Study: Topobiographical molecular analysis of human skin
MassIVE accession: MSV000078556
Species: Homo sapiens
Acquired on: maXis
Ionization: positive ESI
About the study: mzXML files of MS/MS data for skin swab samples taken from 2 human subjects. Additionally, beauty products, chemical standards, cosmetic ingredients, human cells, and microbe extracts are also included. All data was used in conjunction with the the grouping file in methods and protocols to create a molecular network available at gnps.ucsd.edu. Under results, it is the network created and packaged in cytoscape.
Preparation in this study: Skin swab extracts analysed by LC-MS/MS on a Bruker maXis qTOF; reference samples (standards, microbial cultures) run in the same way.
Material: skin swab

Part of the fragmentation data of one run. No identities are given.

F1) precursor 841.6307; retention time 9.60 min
839.1371 999
838.6361 768
839.6401 239
231.1936 133
837.6095 109
145.1043 97
270.2202 97
283.2638 97
369.2640 97
237.2169 93
175.1559 89
234.1759 89
757.0407 89
215.1751 85
262.1050 85
337.0973 85
540.4026 85
590.4608 85
668.5141 85
117.0889 81
173.1516 81
481.3938 81
525.3722 81
691.4493 81
833.6000 81
101.0986 77
107.9641 77
338.1102 77
382.3097 77
429.2796 77
658.0022 77
839.3193 77

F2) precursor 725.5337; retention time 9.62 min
723.0572 999
722.5510 916
723.5557 471
725.5328 323
115.1105 205
173.1546 205
685.4384 163
722.4752 144
119.0798 125
231.1957 118
371.2442 118
621.4279 110
233.1751 103
723.8273 103
723.1675 95
174.1600 87
706.4821 87
722.3177 87
111.0411 84
189.1603 84
487.3220 84
538.4216 84
117.0956 80
203.1220 80
407.3250 80
710.4987 80
714.0224 80
723.7617 80
177.1057 76
276.8987 76
284.8096 76
308.8006 76
637.7001 76
717.0087 76
523.3781 72
695.4544 72

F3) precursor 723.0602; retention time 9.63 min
723.0553 999
115.1112 134
173.1551 125
714.5373 107
117.0939 91
714.0444 91
721.5362 87
720.6184 85
337.1045 71
720.5374 67
721.3273 65
295.1990 60
719.4675 60
200.1268 58
269.7172 58
320.3452 58
715.0454 58
721.4820 58
145.1211 56
307.7466 53
481.2737 53
545.4291 53
233.1800 51
316.1883 51
560.9301 51
715.5425 51
720.7122 51
721.0308 51

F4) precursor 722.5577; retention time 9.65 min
722.5511 999
173.1539 101
115.1119 80
714.0381 73
233.1745 67
716.5094 58
117.0916 41
715.0374 37
283.2674 36
717.0203 34
371.2431 33
719.8564 33
175.1322 32
286.8151 29
655.7142 29
356.7939 27
715.5347 26
101.0926 25
166.1213 25
250.2018 25
719.5352 25
719.6418 25
340.2816 23
407.3026 23
466.3606 23
686.4403 23

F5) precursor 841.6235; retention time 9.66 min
838.6353 999
841.6165 915
839.1367 894
839.6379 718
173.1515 222
233.1728 168
675.5234 151
115.1141 147
601.4344 143
838.5375 134
241.2020 130
769.1397 117
703.5522 113
839.4575 113
136.1161 109
101.0940 105
269.7269 105
589.3114 101
176.1387 97
279.0865 92
699.2977 92
231.1920 88
832.6051 88
838.1424 88
123.9405 84
175.1326 84
426.3244 84
507.3959 84
660.5137 84
830.2145 84
487.3114 80
662.4517 80
675.9731 80
769.5533 80
789.5422 80
811.8085 80

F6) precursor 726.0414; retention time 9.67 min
723.0546 999
723.5561 793
722.5531 727
724.0562 197
173.1523 119
117.0923 92
714.0354 89
175.1302 73
115.1121 59
715.5409 57
714.5428 43
174.1542 40
717.0157 38
723.6934 38
231.1945 37
269.7188 36
715.0405 35
369.2658 34
298.7297 34
504.3417 34
685.4261 30
716.5178 30
429.2792 29
337.1055 26
372.0850 25

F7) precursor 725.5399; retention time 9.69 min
723.0535 999
722.5510 879
725.5322 593
723.5551 408
173.1536 114
714.0452 75
117.0907 67
714.5359 58
115.1115 40
715.0397 40
231.1940 36
269.7156 36
175.1332 35
233.1727 31
174.1547 22

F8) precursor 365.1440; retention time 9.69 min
347.3300 999
363.0969 758
151.1142 724
243.1078 689
354.9599 689
161.0812 654

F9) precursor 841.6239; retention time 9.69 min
839.1388 999
839.6374 886
838.6362 702
173.1535 545
115.1133 209
175.1295 170
117.0932 157
833.1215 135
481.3738 131
313.1903 126
174.1420 113
289.2342 113
543.3924 113
757.6425 113
356.7789 109
185.1296 105
310.2347 105
389.2880 100
430.2950 100
657.1201 100
838.3403 100
269.8641 96
405.3179 96
118.0938 92
174.1626 92
192.1664 92
233.1677 92
269.7239 92
385.2581 92
785.5195 92
787.2869 92
839.7545 87
209.1276 83
621.4213 83
701.8394 83
291.2150 78

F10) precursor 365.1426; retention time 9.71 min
279.2826 999
281.1330 957
244.1027 874
133.0852 832
134.9980 832
285.2751 790
151.0958 624

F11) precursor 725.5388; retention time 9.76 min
723.0547 999
722.5518 860
725.5325 726
723.5544 397
173.1533 116
115.1114 90
714.0399 54
117.0918 52
714.5402 42
715.0442 38
289.2372 37
233.1728 30
298.7405 28
175.1340 27
269.7218 24
231.1964 24
291.2168 22

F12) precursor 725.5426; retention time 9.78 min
723.0501 999
722.5504 955
723.5538 420
173.1528 127
115.1117 78
714.5369 61
117.0900 49
233.1738 41
231.1950 40
289.2361 36
175.1322 30
715.0358 28
714.0486 28
716.5134 27
717.5053 27
717.0285 23
174.1571 20
214.1527 20

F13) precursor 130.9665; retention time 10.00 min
113.9635 999
128.9504 104
115.9641 92
108.9625 61
111.9667 61
124.9917 58
91.9669 56
118.9705 56
114.9642 53
127.9744 51
112.9525 46
